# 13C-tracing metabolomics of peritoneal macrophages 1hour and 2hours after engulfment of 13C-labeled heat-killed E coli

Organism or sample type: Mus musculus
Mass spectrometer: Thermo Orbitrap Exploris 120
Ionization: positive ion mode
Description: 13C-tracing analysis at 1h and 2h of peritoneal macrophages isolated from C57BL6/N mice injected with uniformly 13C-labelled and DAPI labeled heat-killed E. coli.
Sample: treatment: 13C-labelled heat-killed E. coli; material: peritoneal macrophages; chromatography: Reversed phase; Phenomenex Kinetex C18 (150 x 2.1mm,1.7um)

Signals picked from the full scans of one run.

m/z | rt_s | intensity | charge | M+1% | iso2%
89.507 | 2 | 3.9e6 | - | - | -
90.526 | 2 | 2.0e6 | - | - | -
99.512 | 2 | 1.2e6 | - | - | -
90.526 | 2 | 2.0e6 | - | - | -
110.020 | 2 | 1.8e6 | - | - | -
98.512 | 3 | 6.5e6 | - | - | -
98.512 | 3 | 6.0e6 | - | - | -
90.526 | 4 | 2.1e6 | - | - | -
89.507 | 4 | 3.3e6 | - | - | -
98.512 | 5 | 5.5e6 | - | - | -
90.526 | 5 | 2.1e6 | - | - | -
110.020 | 6 | 1.4e6 | - | - | -
90.526 | 6 | 2.0e6 | - | - | -
99.512 | 7 | 1.9e6 | - | - | -
158.961 | 7 | 1.2e6 | - | - | -
89.507 | 8 | 2.9e6 | - | - | -
111.020 | 8 | 1.3e6 | - | - | -
98.512 | 8 | 4.8e6 | - | - | -
84.081 | 8 | 1.5e6 | - | - | -
99.512 | 10 | 2.3e6 | - | - | -
158.961 | 10 | 1.5e6 | - | - | -
111.021 | 10 | 1.4e6 | - | - | -
89.507 | 11 | 2.7e6 | - | - | -
99.512 | 12 | 2.2e6 | - | - | -
110.020 | 12 | 1.2e6 | - | - | -
89.507 | 14 | 2.8e6 | - | - | -
111.020 | 14 | 1.5e6 | - | - | -
99.512 | 15 | 2.4e6 | - | - | -
90.526 | 15 | 1.9e6 | - | - | -
98.512 | 15 | 4.7e6 | - | - | -
99.512 | 16 | 2.4e6 | - | - | -
90.526 | 17 | 2.0e6 | - | - | -
99.512 | 18 | 2.1e6 | - | - | -
98.512 | 18 | 4.6e6 | - | - | -
89.507 | 18 | 2.7e6 | - | - | -
90.526 | 19 | 2.0e6 | - | - | -
111.020 | 19 | 1.3e6 | - | - | -
98.512 | 19 | 4.6e6 | - | - | -
98.512 | 20 | 4.6e6 | - | - | -
90.526 | 20 | 2.0e6 | - | - | -
99.512 | 20 | 2.2e6 | - | - | -
110.020 | 21 | 1.2e6 | - | - | -
84.081 | 21 | 1.7e6 | - | - | -
89.507 | 22 | 2.5e6 | - | - | -
89.507 | 23 | 2.4e6 | - | - | -
111.020 | 23 | 1.3e6 | - | - | -
98.512 | 24 | 4.6e6 | 1 | 0 | -
99.512 | 24 | 2.0e6 | - | - | -
90.526 | 25 | 2.0e6 | - | - | -
89.507 | 25 | 2.6e6 | - | - | -
89.507 | 26 | 2.7e6 | - | - | -
99.512 | 26 | 2.1e6 | - | - | -
98.512 | 26 | 4.6e6 | - | - | -
84.081 | 26 | 1.7e6 | - | - | -
90.526 | 27 | 2.1e6 | - | - | -
98.512 | 27 | 4.7e6 | - | - | -
90.526 | 27 | 2.0e6 | - | - | -
84.081 | 27 | 1.6e6 | - | - | -
89.507 | 28 | 2.6e6 | - | - | -
158.961 | 30 | 2.4e6 | - | - | -
89.507 | 30 | 2.7e6 | - | - | -
98.512 | 30 | 4.5e6 | - | - | -
90.526 | 32 | 3.9e6 | - | - | -
99.512 | 32 | 2.0e6 | - | - | -
89.507 | 32 | 2.9e6 | - | - | -
83.038 | 32 | 2.6e6 | - | - | -
82.537 | 32 | 4.0e7 | 1 | 0 | -
90.526 | 32 | 1.2e7 | - | - | -
79.018 | 32 | 3.3e6 | - | - | -
70.013 | 32 | 3.1e6 | - | - | -
102.034 | 32 | 2.7e6 | - | - | -
125.986 | 33 | 4.2e6 | 1 | 4 | -
74.531 | 33 | 2.3e6 | - | - | -
74.033 | 33 | 2.0e6 | - | - | -
82.537 | 33 | 6.3e7 | 1 | 0 | -
90.526 | 33 | 2.0e7 | - | - | -
94.045 | 33 | 1.8e7 | 1 | 1 | -
151.035 | 33 | 1.2e7 | 1 | 6 | 15
81.521 | 33 | 1.1e7 | 1 | 0 | 2
83.536 | 33 | 1.0e7 | - | - | -
83.038 | 33 | 8.0e6 | - | - | -
79.018 | 33 | 5.1e6 | - | - | -
128.019 | 33 | 4.5e6 | 1 | 14 | 15
102.034 | 33 | 4.4e6 | - | - | -
83.039 | 33 | 4.0e6 | - | - | -
95.044 | 33 | 2.9e6 | - | - | -
123.040 | 33 | 2.5e6 | 1 | 4 | 14
94.546 | 33 | 2.2e6 | - | - | -
102.553 | 33 | 1.8e6 | - | - | -
242.000 | 33 | 1.6e6 | 1 | 24 | 28
152.036 | 33 | 1.5e6 | 1 | 10 | 6
91.543 | 33 | 1.5e6 | - | - | -
94.547 | 33 | 1.4e6 | - | - | -
73.532 | 33 | 2.2e7 | 1 | 0 | -
71.029 | 33 | 5.4e6 | - | - | -
110.009 | 33 | 2.8e6 | 1 | 3 | 14
99.531 | 33 | 2.2e6 | - | - | -
84.081 | 33 | 2.1e6 | 1 | 4 | -
167.013 | 33 | 1.9e6 | 1 | 5 | -
74.032 | 33 | 1.8e6 | - | - | -
112.087 | 33 | 1.7e6 | 1 | 4 | -
143.997 | 33 | 1.3e6 | 1 | 5 | -
147.113 | 34 | 7.4e6 | 1 | 6 | -
130.086 | 34 | 1.4e6 | - | - | -
218.150 | 34 | 1.2e6 | 1 | 9 | -
175.119 | 34 | 2.3e6 | - | - | -
133.097 | 34 | 1.8e6 | 1 | 6 | -
156.077 | 34 | 1.4e6 | 1 | 5 | -
158.964 | 34 | 4.3e6 | - | - | -
272.944 | 34 | 1.6e6 | 1 | 11 | 13
191.077 | 34 | 1.3e6 | - | - | -
702.864 | 35 | 1.1e7 | 1 | 10 | 3
770.851 | 35 | 8.4e6 | 1 | 11 | 4
838.839 | 35 | 5.9e6 | 1 | 12 | 3
906.826 | 35 | 3.7e6 | 1 | 15 | -
668.870 | 35 | 2.9e6 | 1 | 11 | -
710.851 | 35 | 2.5e6 | 1 | 20 | -
736.858 | 35 | 2.5e6 | - | - | -
676.857 | 35 | 2.4e6 | 1 | 21 | -
744.845 | 35 | 2.4e6 | 1 | 15 | -
778.838 | 35 | 2.2e6 | 1 | 20 | -
812.832 | 35 | 1.9e6 | 1 | 26 | -
804.845 | 35 | 1.9e6 | 1 | 15 | -
189.160 | 35 | 1.8e6 | 1 | 9 | -
846.826 | 35 | 1.5e6 | - | - | -
600.883 | 35 | 1.4e6 | - | - | -
880.819 | 35 | 1.3e6 | 1 | 23 | -
922.800 | 35 | 1.3e6 | 1 | 25 | -
872.833 | 35 | 1.3e6 | 1 | 11 | -
226.951 | 35 | 8.0e7 | 1 | 3 | 1
430.914 | 35 | 2.0e7 | 1 | 7 | 2
158.964 | 35 | 1.9e7 | 1 | 2 | 1
362.926 | 35 | 1.8e7 | 1 | 5 | 2
242.925 | 35 | 1.6e7 | 1 | 3 | 8
498.901 | 35 | 1.4e7 | 1 | 7 | 3
566.889 | 35 | 1.3e7 | 1 | 8 | 4
634.876 | 35 | 1.2e7 | 1 | 9 | 3
294.939 | 35 | 6.3e6 | 1 | 5 | -
446.888 | 35 | 6.2e6 | 1 | 5 | 6
378.900 | 35 | 5.7e6 | 1 | 5 | 6
514.875 | 35 | 4.1e6 | 1 | 7 | 6
650.850 | 35 | 3.4e6 | 1 | 11 | 7
718.838 | 35 | 3.4e6 | 1 | 17 | 6
786.825 | 35 | 3.3e6 | 1 | 18 | 6
582.863 | 35 | 3.2e6 | 1 | 10 | 7
310.913 | 35 | 3.0e6 | 1 | 4 | 5
854.813 | 35 | 2.3e6 | 1 | 15 | 8
642.863 | 35 | 1.8e6 | - | - | -
174.938 | 35 | 1.7e6 | - | - | -
684.844 | 35 | 1.5e6 | - | - | -
752.831 | 35 | 1.4e6 | 1 | 19 | -
106.951 | 35 | 1.2e6 | - | - | -
90.977 | 36 | 2.6e7 | 1 | 1 | -
232.917 | 36 | 1.5e6 | - | - | -
216.923 | 36 | 9.2e6 | - | - | -
218.920 | 36 | 3.1e6 | - | - | -
164.930 | 36 | 8.5e6 | - | - | -
104.107 | 36 | 5.3e6 | 1 | 6 | -
80.948 | 36 | 5.0e6 | - | - | -
142.948 | 36 | 4.9e6 | - | - | -
180.904 | 36 | 2.0e6 | - | - | -
82.945 | 36 | 1.8e6 | - | - | -
96.922 | 36 | 1.3e6 | - | - | -
169.986 | 36 | 4.4e6 | - | - | -
148.004 | 36 | 3.1e6 | - | - | -
184.073 | 36 | 2.9e6 | 1 | 5 | -
222.889 | 36 | 2.5e6 | - | - | -
258.110 | 36 | 2.0e6 | - | - | -
256.821 | 36 | 1.6e6 | - | - | -
134.045 | 36 | 1.6e6 | - | - | -
280.847 | 36 | 1.6e6 | - | - | -
147.076 | 36 | 1.4e6 | - | - | -
178.009 | 36 | 1.2e6 | 1 | 10 | -
203.150 | 37 | 2.6e6 | 1 | 8 | -
118.086 | 37 | 2.5e6 | - | - | -
126.022 | 37 | 2.2e6 | - | - | -
104.071 | 37 | 1.8e6 | 1 | 8 | 12
162.112 | 37 | 4.3e7 | 1 | 8 | 1
98.984 | 37 | 7.6e6 | - | - | -
148.060 | 37 | 3.1e6 | 1 | 12 | 4
262.907 | 37 | 1.6e6 | - | - | -
118.086 | 37 | 1.1e7 | 1 | 6 | -
132.077 | 37 | 1.6e7 | 1 | 4 | -
249.156 | 37 | 2.4e6 | 1 | 10 | -
116.071 | 37 | 2.1e6 | - | - | -
146.118 | 38 | 1.9e6 | - | - | -
359.044 | 38 | 1.9e6 | 1 | 11 | -
98.984 | 38 | 6.3e6 | - | - | -
337.062 | 38 | 5.2e6 | 1 | 11 | 1
348.070 | 39 | 3.4e6 | 1 | 12 | -
84.081 | 39 | 2.5e6 | - | - | -
130.602 | 39 | 2.1e6 | - | - | -
338.182 | 39 | 1.5e6 | 1 | 15 | -
331.054 | 39 | 1.5e6 | 1 | 16 | 7
230.096 | 39 | 1.3e6 | - | - | -
258.110 | 39 | 1.2e6 | - | - | -
247.042 | 39 | 2.4e6 | 1 | 7 | -
364.065 | 39 | 1.7e6 | 1 | 12 | -
260.197 | 39 | 1.6e6 | 1 | 11 | -
288.203 | 39 | 2.8e6 | 1 | 12 | -
